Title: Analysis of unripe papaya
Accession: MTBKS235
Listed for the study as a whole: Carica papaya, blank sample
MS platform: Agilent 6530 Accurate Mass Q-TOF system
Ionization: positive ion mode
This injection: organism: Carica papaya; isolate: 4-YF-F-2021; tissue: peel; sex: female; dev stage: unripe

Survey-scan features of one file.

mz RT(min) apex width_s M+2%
182.981 0.59 3.3e3 45 -
922.010 0.66 1.1e5 21 4
121.051 0.66 3.1e4 21 -
924.014 0.95 4.0e3 20 -
922.010 1.02 1.2e5 21 -
121.051 1.02 3.2e4 21 -
924.014 1.28 4.5e3 21 -
922.010 1.37 1.3e5 21 -
121.051 1.37 3.2e4 21 -
128.952 1.51 3.8e3 80 -
116.977 1.54 3.6e3 8 -
158.002 1.56 1.1e4 10 -
924.014 1.58 4.4e3 20 -
128.025 1.60 3.3e3 5 -
127.024 1.60 1.5e4 6 -
112.005 1.60 5.0e3 4 -
84.960 1.61 1.7e4 6 -
110.009 1.61 2.7e4 6 -
125.986 1.61 1.9e4 5 -
143.001 1.61 1.8e4 5 -
151.035 1.61 7.1e3 5 -
78.023 1.61 3.3e3 6 -
251.160 1.61 8.6e3 6 -
168.050 1.61 6.6e3 5 -
111.010 1.61 4.9e3 5 -
145.035 1.62 5.9e3 9 -
182.982 1.63 4.5e3 14 -
149.019 1.63 5.8e3 7 -
132.003 1.64 1.0e4 9 -
104.009 1.64 6.7e3 9 -
162.050 1.64 3.5e3 8 -
923.012 1.65 2.5e4 21 -
175.976 1.70 4.2e3 43 -
922.010 1.71 1.3e5 21 -
309.165 1.71 4.4e3 3 -
147.113 1.72 1.7e4 3 -
130.087 1.72 5.4e3 4 -
293.181 1.73 3.0e3 7 -
121.051 1.74 3.6e4 21 -
131.129 1.74 1.1e4 8 -
147.030 1.74 6.4e3 4 -
106.005 1.74 3.6e3 3 -
156.077 1.75 8.1e3 2 -
189.159 1.77 2.0e4 5 -
164.074 1.79 9.9e3 6 -
274.873 1.79 8.1e3 3 -
122.925 1.79 3.9e4 3 -
290.847 1.79 2.7e4 3 -
206.886 1.79 1.6e4 3 -
542.731 1.79 8.3e3 2 -
458.770 1.79 7.3e3 3 -
208.884 1.79 4.4e3 3 -
442.795 1.79 4.2e3 2 -
292.845 1.80 8.3e3 3 -
526.757 1.80 5.0e3 3 -
544.730 1.80 4.1e3 3 -
251.031 1.80 3.8e3 4 -
124.923 1.80 6.7e3 3 -
959.965 1.80 3.4e3 6 -
376.893 1.82 3.3e3 2 -
292.932 1.82 6.0e3 2 -
208.972 1.83 3.0e4 3 17
192.998 1.83 4.1e3 2 -
371.023 1.83 3.3e3 2 -
378.981 1.84 1.2e4 2 -
262.068 1.84 1.4e4 2 -
213.075 1.84 4.2e3 5 -
155.042 1.85 3.8e3 3 -
171.016 1.85 1.4e4 3 -
228.007 1.86 3.5e3 4 -
222.028 1.86 3.2e3 3 -
319.034 1.86 9.4e3 5 -
381.078 1.86 5.6e3 3 -
185.031 1.86 4.3e3 2 -
326.128 1.86 3.2e3 2 -
304.150 1.86 1.0e4 5 -
318.027 1.86 3.1e3 5 -
224.112 1.87 1.9e4 3 -
206.102 1.87 5.9e3 3 -
337.171 1.87 3.9e3 4 -
333.069 1.87 3.7e4 2 10
220.081 1.88 2.5e4 6 -
238.091 1.88 1.2e4 6 -
250.092 1.88 6.4e3 6 -
481.085 1.88 5.0e3 5 -
133.060 1.88 8.6e5 5 -
116.034 1.88 5.8e4 6 -
87.055 1.88 5.0e4 6 -
106.050 1.88 1.8e4 5 6
60.045 1.88 4.5e3 6 -
134.059 1.88 5.4e4 6 -
184.072 1.88 2.4e4 5 -
88.041 1.88 1.2e4 6 -
74.024 1.89 1.5e4 5 -
106.110 1.89 3.7e3 6 -
277.102 1.90 9.9e4 7 -
268.104 1.90 1.2e4 4 -
643.138 1.90 4.6e3 5 -
258.110 1.90 3.3e3 6 -
147.076 1.90 1.4e5 6 -
105.110 1.90 3.5e4 7 -
218.066 1.90 3.9e3 7 -
117.038 1.90 3.8e3 5 -
60.081 1.90 3.7e3 6 -
101.071 1.90 3.5e3 6 -
211.070 1.91 1.0e4 6 -
295.113 1.91 4.6e5 7 3
130.049 1.91 8.8e4 6 -
104.107 1.91 6.0e5 7 -
259.092 1.91 6.7e4 7 3
278.103 1.91 1.4e4 7 -
84.045 1.92 8.2e3 7 -
102.055 1.93 9.4e3 6 -
74.058 1.93 3.1e3 4 -
309.129 1.93 1.0e5 7 -
252.107 1.93 1.2e4 7 -
120.065 1.94 2.0e4 6 -
234.097 1.94 9.1e3 8 -
250.096 1.94 5.1e3 2 -
145.053 1.94 3.9e3 2 -
291.118 1.95 1.1e4 8 -
273.107 1.95 5.9e3 7 -
148.061 1.96 4.4e4 6 -
292.106 1.96 4.9e3 5 -
166.053 1.96 4.7e3 6 -
280.995 1.96 4.4e3 8 -
86.060 1.96 7.1e3 5 -
174.968 1.96 4.0e3 8 -
264.107 1.97 4.5e3 6 -
234.989 1.97 4.0e3 8 -
203.148 1.97 3.5e3 5 -
104.070 1.97 7.8e4 5 -
310.123 1.97 2.3e4 8 4
475.176 1.97 1.5e4 5 -
282.118 1.98 1.2e4 7 6
298.066 1.98 4.1e3 3 -
266.123 1.98 3.5e5 6 -
248.112 1.98 5.6e4 6 -
385.091 1.98 3.6e3 6 -
294.003 1.98 3.1e3 5 -
476.168 1.99 7.4e3 5 -
85.029 1.99 5.3e3 7 -
230.101 1.99 3.8e3 6 -
198.096 1.99 3.6e3 7 -
414.045 1.99 3.5e3 6 -
446.185 2.00 4.7e3 4 -
289.064 2.00 6.7e3 4 -
490.177 2.00 4.0e3 4 -
233.982 2.00 3.8e3 7 -
332.966 2.00 3.2e3 8 -
204.086 2.00 3.1e3 8 -
177.067 2.00 3.1e3 2 -
127.039 2.01 1.1e4 7 -
180.085 2.01 3.4e3 6 -
113.964 2.01 6.2e3 12 -
199.025 2.01 3.7e3 5 -
261.054 2.01 3.3e3 5 -
98.984 2.02 1.3e4 17 -
325.112 2.02 8.8e3 6 -
381.078 2.02 4.2e3 5 -
360.150 2.02 2.3e4 6 -
160.096 2.02 7.0e3 5 -
163.060 2.02 4.9e3 7 -
97.029 2.02 4.4e3 8 -
495.019 2.02 4.0e3 7 -
343.123 2.02 3.9e3 5 -
186.969 2.02 3.5e3 8 -
216.980 2.02 3.3e3 8 -
145.049 2.03 8.7e3 6 -
370.083 2.03 5.0e3 5 -
177.062 2.03 3.7e3 3 -
138.055 2.03 2.2e5 5 1
116.071 2.05 8.2e4 6 -
117.074 2.07 5.2e3 6 -
922.010 2.09 1.2e5 21 3
177.112 2.09 5.9e3 6 -
121.051 2.10 3.0e4 21 -
70.066 2.10 1.8e4 7 -
134.080 2.10 5.2e3 6 -
112.076 2.11 2.6e4 6 -
349.207 2.11 7.1e3 5 -
205.085 2.11 4.3e3 3 -
278.122 2.11 3.8e3 8 -
175.107 2.11 5.5e5 6 -
129.102 2.11 5.9e3 6 -
339.166 2.11 3.4e3 7 -
253.118 2.12 4.5e3 9 -
337.160 2.13 1.0e5 9 -
131.118 2.13 3.5e4 6 -
293.170 2.13 2.5e4 9 -
319.149 2.14 1.5e4 9 -
114.091 2.14 8.3e3 6 -
339.163 2.14 3.1e3 5 -
338.163 2.15 1.6e4 9 -
140.954 2.16 4.7e3 23 -
296.133 2.16 3.7e3 11 -
294.173 2.17 3.9e3 9 -
81.938 2.19 4.8e3 23 -
193.930 2.22 3.8e3 20 -
174.076 2.25 9.2e3 5 -
130.967 2.29 3.6e3 21 -
182.982 2.30 3.7e3 22 -
249.072 2.31 7.3e3 6 -
175.976 2.32 3.9e3 21 -
157.966 2.32 3.3e3 18 -
189.123 2.32 3.9e3 4 -
189.121 2.33 4.2e3 3 -
122.964 2.34 7.5e3 24 -
280.139 2.35 3.6e4 10 -
924.014 2.35 5.0e3 21 -
158.000 2.36 4.2e3 23 -
128.952 2.37 6.1e3 40 -
142.964 2.37 3.1e3 7 -
189.991 2.37 3.0e3 2 -
262.128 2.38 1.3e4 11 -
172.976 2.39 7.2e3 5 -
126.969 2.40 3.2e3 6 -
118.086 2.41 6.8e4 6 -
72.081 2.42 1.9e4 6 -
121.051 2.43 3.3e4 21 -
321.961 2.45 1.5e4 8 -
922.010 2.45 1.4e5 21 -
277.971 2.47 5.5e3 8 -
231.974 2.47 3.1e3 11 -
293.008 2.47 4.7e3 7 -
322.968 2.47 1.3e4 5 18
113.964 2.48 9.9e3 12 -
139.977 2.48 3.2e3 9 -
229.974 2.49 2.3e4 10 -
72.938 2.49 5.2e3 49 -
140.954 2.67 3.4e3 24 -
206.065 2.72 2.3e4 7 -
256.128 2.73 5.3e3 6 -
308.089 2.76 3.2e3 7 -
189.123 2.76 3.1e3 7 -
274.092 2.76 1.7e4 6 -
123.055 2.77 1.1e4 4 -
924.014 2.79 4.9e3 21 -
182.983 2.79 3.4e3 30 -
96.961 2.80 4.1e3 61 -
307.083 2.81 7.3e3 8 -
121.051 2.81 3.0e4 21 -
922.010 2.81 1.5e5 21 -
175.976 2.82 4.8e3 265 -
141.958 2.83 2.6e4 665 -
158.000 2.84 4.7e3 28 -
922.010 2.85 1.4e5 21 -
158.966 2.85 1.8e4 610 -
150.058 2.86 4.2e3 5 -
157.966 2.86 3.5e3 55 -
97.969 2.86 7.6e3 625 -
388.107 2.89 3.8e3 2 -
226.143 2.92 3.6e4 4 -
314.092 2.92 4.9e3 4 -
113.035 2.92 3.3e3 3 -
130.050 2.93 3.8e4 3 -
268.104 2.93 2.9e4 4 -
344.133 2.94 8.2e3 5 -
136.062 2.94 5.2e3 4 -
219.134 2.94 3.5e3 4 -
294.154 2.95 2.4e4 5 4
276.144 2.95 7.9e3 4 -
140.954 2.98 3.1e3 58 -
284.098 3.01 6.4e3 4 -
152.056 3.01 4.9e3 5 -
924.014 3.02 4.9e3 21 -
176.091 3.03 5.5e3 6 -
182.081 3.03 3.2e4 5 -
202.143 3.03 9.0e3 5 -
165.054 3.03 6.7e3 4 -
136.075 3.04 5.6e3 5 -
203.103 3.07 4.1e3 4 -
294.154 3.15 1.9e4 10 -
276.144 3.17 7.0e3 8 -
923.012 3.17 2.7e4 21 -
121.051 3.18 2.9e4 21 -
132.102 3.19 7.1e4 5 -
86.097 3.20 1.5e4 6 -
232.980 3.32 3.0e3 83 -
228.159 3.43 1.1e4 6 -
213.979 3.45 3.2e3 6 -
86.097 3.51 1.7e4 6 -
132.102 3.52 9.5e4 6 -
922.010 3.53 1.5e5 21 -
121.051 3.53 3.9e4 21 -
182.982 3.55 3.1e3 64 -
228.159 3.78 4.2e3 8 -
184.060 3.82 4.9e3 7 -
922.010 3.86 1.4e5 21 -
121.051 3.86 3.1e4 21 -
158.001 3.91 4.2e3 241 -
923.012 4.00 2.8e4 21 -
130.967 4.24 3.2e3 211 -
922.010 4.24 1.4e5 21 -
121.051 4.24 3.5e4 21 -
182.982 4.24 3.1e3 27 -
128.953 4.33 3.1e3 3 -
924.014 4.40 5.0e3 20 -
270.133 4.45 7.5e3 10 -
922.010 4.57 1.5e5 20 -
121.051 4.60 3.7e4 20 -
923.012 4.60 2.9e4 20 -
922.010 4.95 1.5e5 20 -
121.051 4.95 3.5e4 21 -
182.982 5.04 3.3e3 35 -
922.010 5.31 1.5e5 21 3
121.051 5.31 3.3e4 20 -
121.051 5.62 3.2e4 20 -
923.012 5.63 2.8e4 20 -
922.010 5.66 1.4e5 20 -
328.139 5.68 3.4e3 17 -
922.010 6.01 1.5e5 20 -
121.051 6.01 3.2e4 20 -
166.085 6.28 4.4e4 9 -
120.080 6.29 1.7e4 10 -
924.013 6.30 5.6e3 20 -
922.010 6.37 1.6e5 21 -
121.051 6.37 3.8e4 21 -
924.014 6.41 5.1e3 20 -
232.979 6.51 3.5e3 145 -
923.012 6.70 3.0e4 21 -
922.010 6.72 1.5e5 21 -
121.051 6.72 4.0e4 21 -
924.013 7.02 4.7e3 21 -
922.010 7.06 1.5e5 21 -
121.051 7.09 3.4e4 21 -
923.012 7.09 2.9e4 21 -
158.001 7.20 3.3e3 23 -
922.010 7.42 1.6e5 21 -
121.051 7.42 3.5e4 21 -
924.014 7.43 5.0e3 20 -
158.000 7.60 3.4e3 192 -
220.117 7.69 3.3e3 12 -
924.014 7.80 5.2e3 20 -
922.010 7.81 1.6e5 21 -
121.051 7.81 4.0e4 21 -
922.010 8.17 1.5e5 21 4
121.051 8.17 3.3e4 21 -
922.010 8.53 1.5e5 21 3
121.051 8.53 3.7e4 21 -
182.983 8.83 3.5e3 238 -
922.010 8.90 1.7e5 21 -
121.051 8.90 4.0e4 21 -
924.014 9.09 5.4e3 21 -
121.051 9.23 3.5e4 21 -
922.010 9.24 1.6e5 21 -
122.053 9.44 3.0e3 21 -
922.010 9.62 1.7e5 21 3
121.051 9.63 4.4e4 21 -
175.976 9.93 3.9e3 241 -
923.012 9.97 3.3e4 21 -
922.010 9.99 1.6e5 21 -
121.051 9.99 3.5e4 21 -
922.010 10.02 1.6e5 21 -
121.051 10.33 3.5e4 21 -
923.012 10.34 3.1e4 21 -
924.014 10.36 5.3e3 21 -
922.010 10.39 1.6e5 21 -
924.013 10.44 5.0e3 21 -
923.012 10.51 3.1e4 21 -
121.051 10.72 3.5e4 21 -
924.014 11.05 5.2e3 21 -
182.983 11.06 3.5e3 91 -
922.010 11.09 1.6e5 21 -
121.051 11.09 3.6e4 21 -
122.053 11.17 3.1e3 21 -
158.000 11.33 3.2e3 56 -
924.013 11.40 5.2e3 21 -
128.951 11.40 3.3e3 102 -
923.012 11.43 3.0e4 21 -
922.010 11.45 1.5e5 21 -
121.051 11.46 3.7e4 21 -
182.983 11.46 3.1e3 15 -
922.010 11.49 1.6e5 21 -
182.983 11.70 3.2e3 6 -
121.051 11.82 3.6e4 21 -
133.068 11.84 3.1e3 11 -
924.014 11.88 5.7e3 21 -
182.982 11.92 3.2e3 57 -
312.089 12.00 3.2e3 8 -
330.100 12.03 5.9e3 20 -
152.052 12.03 4.3e3 24 -
314.105 12.04 1.1e4 24 -
168.047 12.12 2.2e4 22 -
312.089 12.15 3.1e3 14 -
922.010 12.19 1.6e5 21 -
121.051 12.19 3.5e4 21 -
924.014 12.52 5.4e3 21 -
922.010 12.55 1.5e5 21 -
121.051 12.55 3.6e4 21 -
133.067 12.57 3.4e3 8 -
232.980 12.61 6.0e3 199 -
176.930 12.61 4.2e3 162 -
249.995 12.62 3.5e3 130 -
923.012 12.89 2.8e4 21 -
922.010 12.92 1.5e5 21 -
121.051 12.92 3.5e4 21 -
149.044 12.94 9.1e3 40 -
922.010 12.95 1.4e5 21 -
924.014 12.96 5.1e3 21 -
